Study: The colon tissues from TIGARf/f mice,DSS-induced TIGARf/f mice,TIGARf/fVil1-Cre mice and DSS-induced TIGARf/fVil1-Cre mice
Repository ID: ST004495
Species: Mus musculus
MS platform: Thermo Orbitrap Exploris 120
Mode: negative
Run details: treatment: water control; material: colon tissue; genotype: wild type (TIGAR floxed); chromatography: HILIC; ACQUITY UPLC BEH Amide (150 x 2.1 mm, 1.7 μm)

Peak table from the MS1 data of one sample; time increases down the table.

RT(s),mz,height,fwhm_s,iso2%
170,759.520,1.6e5,18,-
170,322.973,1.3e5,60,-
171,98.025,1.2e5,42,-
171,213.052,1.0e6,3,-
171,762.533,4.9e5,8,-
171,773.539,4.7e5,20,-
171,112.999,2.5e5,7,-
171,184.891,1.2e5,29,-
172,199.910,4.5e5,49,-
172,170.046,2.6e5,3,-
172,203.905,2.2e5,50,-
172,209.938,1.2e5,14,-
172,778.572,2.6e5,19,-
172,205.062,1.2e5,8,-
172,761.534,3.5e5,22,-
172,216.925,8.8e5,65,-
173,174.992,5.8e5,91,-
173,850.596,1.7e5,6,-
173,201.907,4.4e5,49,-
173,409.273,1.3e5,4,-
173,724.527,9.6e5,16,-
173,795.546,2.8e5,16,-
173,847.625,2.3e5,19,-
173,483.091,1.6e5,5,-
173,222.918,1.3e5,42,-
173,752.558,3.6e5,18,-
173,202.987,2.5e5,76,-
174,203.087,2.7e5,35,-
174,236.977,2.7e5,89,-
174,726.544,9.5e5,15,-
175,231.978,3.5e5,96,-
175,762.507,6.4e5,8,-
175,391.286,2.3e5,10,-
175,569.265,1.9e5,3,-
175,531.255,1.7e5,4,-
175,402.954,1.2e5,36,-
175,572.312,2.8e5,6,-
175,753.562,1.6e5,17,-
175,806.532,1.4e5,18,-
175,779.572,1.3e5,11,-
175,452.332,1.6e5,4,-
175,218.999,1.5e5,51,-
175,552.340,1.3e5,4,-
176,824.581,5.1e5,3,-
176,890.592,2.7e5,3,-
176,848.540,2.1e5,6,-
176,699.517,1.8e5,14,-
176,873.569,1.4e5,5,-
176,219.956,4.8e5,107,-
176,533.253,1.6e5,10,-
177,72.009,1.1e5,21,-
177,763.509,3.3e5,8,-
177,888.577,1.4e5,4,-
177,120.032,4.4e5,80,-
177,892.606,3.3e5,4,-
177,891.594,1.4e5,3,-
177,216.989,1.4e5,2,-
178,852.610,1.8e5,4,-
178,738.508,8.4e5,13,-
178,701.532,5.9e5,14,-
178,698.513,3.8e5,14,-
178,869.563,2.5e5,4,-
178,894.621,2.1e5,5,-
178,948.595,1.8e5,3,-
178,842.541,1.5e5,6,-
178,173.971,1.1e5,24,-
179,220.996,3.9e5,96,-
179,736.489,3.8e5,13,-
179,182.895,1.4e5,31,-
179,167.939,1.2e5,29,-
179,851.594,2.8e5,5,-
179,849.580,2.0e5,3,-
179,537.341,1.6e5,9,-
179,785.504,1.4e5,5,-
179,739.513,3.9e5,13,-
179,871.580,3.0e5,6,-
179,826.599,2.9e5,4,-
179,867.548,2.5e5,3,-
179,188.041,2.5e5,5,-
179,950.610,2.1e5,6,-
179,884.537,1.7e5,7,-
179,144.032,1.4e5,6,-
179,946.579,1.6e5,3,-
179,854.591,1.4e5,5,-
180,896.636,1.3e5,5,-
180,862.560,1.3e5,3,-
180,883.534,2.8e5,14,-
180,737.494,1.7e5,13,-
180,782.532,1.4e5,16,-
180,491.309,1.5e5,10,-
180,402.179,1.4e5,7,-
181,368.241,2.2e5,6,-
181,611.276,1.4e5,11,-
181,451.328,5.5e5,10,-
181,565.322,2.4e5,10,-
181,490.306,7.7e5,10,-
181,816.530,5.8e5,3,-
181,762.532,2.7e5,4,-
181,514.375,2.2e5,5,-
181,514.285,2.1e5,3,-
